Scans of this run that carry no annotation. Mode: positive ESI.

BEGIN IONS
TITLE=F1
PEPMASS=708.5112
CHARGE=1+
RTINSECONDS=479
57.0706 14
91.0548 3
251.0453 3
287.1059 2
327.0781 36
383.1431 3
423.9973 2
439.2022 10
495.2670 73
505.9397 2
551.3290 40
607.3877 17
663.4559 27
708.5083 100
END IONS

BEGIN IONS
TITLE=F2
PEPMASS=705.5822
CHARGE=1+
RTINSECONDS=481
102.9609 1
564.5068 10
705.5836 100
END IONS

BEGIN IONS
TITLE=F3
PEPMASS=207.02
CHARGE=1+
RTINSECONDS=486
74.9384 3
84.9464 3
98.9618 2
102.9566 2
115.9644 100
116.9722 24
133.9748 36
138.9801 2
156.9905 5
165.9909 10
184.0016 28
END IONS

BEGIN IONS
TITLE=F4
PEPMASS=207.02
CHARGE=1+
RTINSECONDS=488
74.9382 2
84.9463 3
98.9616 3
115.9645 100
116.9723 24
133.9749 32
142.9753 2
156.9905 5
165.9911 11
184.0018 25
END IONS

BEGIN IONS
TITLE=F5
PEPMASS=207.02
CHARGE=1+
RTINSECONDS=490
57.9357 2
84.9463 2
98.9619 2
115.9644 100
116.9722 27
133.9748 38
138.9801 2
156.9904 6
165.9911 11
184.0017 28
END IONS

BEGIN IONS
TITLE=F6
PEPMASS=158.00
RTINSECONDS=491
74.9383 2
78.9978 14
97.0082 51
106.9924 30
115.9645 3
125.0028 100
139.0183 4
148.0188 4
158.0032 2
END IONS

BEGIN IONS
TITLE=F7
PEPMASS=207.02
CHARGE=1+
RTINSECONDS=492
74.9383 3
84.9464 3
102.9567 3
115.9645 100
116.9722 26
129.9800 4
133.9748 44
143.0163 2
156.9905 6
165.9910 10
184.0016 24
END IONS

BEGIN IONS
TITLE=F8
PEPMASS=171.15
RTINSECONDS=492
55.0551 9
72.0452 58
83.0862 15
88.9533 15
89.0716 55
97.0080 14
120.0237 4
126.9557 10
128.9508 5
129.9523 5
130.0084 6
144.9663 7
148.0184 15
171.1493 100
END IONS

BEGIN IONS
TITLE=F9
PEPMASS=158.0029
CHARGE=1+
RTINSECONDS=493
78.9977 16
97.0081 50
106.9924 30
125.0028 100
139.0182 4
148.0186 4
158.0028 3
END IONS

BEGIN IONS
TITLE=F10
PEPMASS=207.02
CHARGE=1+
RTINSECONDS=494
74.9382 3
84.9463 3
98.9620 3
102.9568 3
115.9645 100
116.9723 30
129.9800 3
133.9748 44
156.9908 7
165.9910 10
184.0018 27
END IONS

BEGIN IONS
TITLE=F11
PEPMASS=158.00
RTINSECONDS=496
78.9978 20
97.0082 47
106.9925 34
125.0028 100
139.0184 3
148.0188 3
158.0029 3
END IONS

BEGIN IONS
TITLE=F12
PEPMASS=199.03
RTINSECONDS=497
74.0973 14
78.9977 12
88.9528 4
97.0082 39
100.0762 43
106.9925 34
111.9688 16
125.0028 100
129.9789 7
139.9635 12
157.9743 20
158.0029 49
175.9851 5
176.0135 47
END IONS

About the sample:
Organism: Botrytis cinerea
Acquired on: Q Exactive Plus
Preparation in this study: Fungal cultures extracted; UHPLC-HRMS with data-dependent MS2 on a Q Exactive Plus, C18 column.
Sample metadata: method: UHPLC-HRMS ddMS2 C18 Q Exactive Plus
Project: environmental fungi dataset 01
Tags: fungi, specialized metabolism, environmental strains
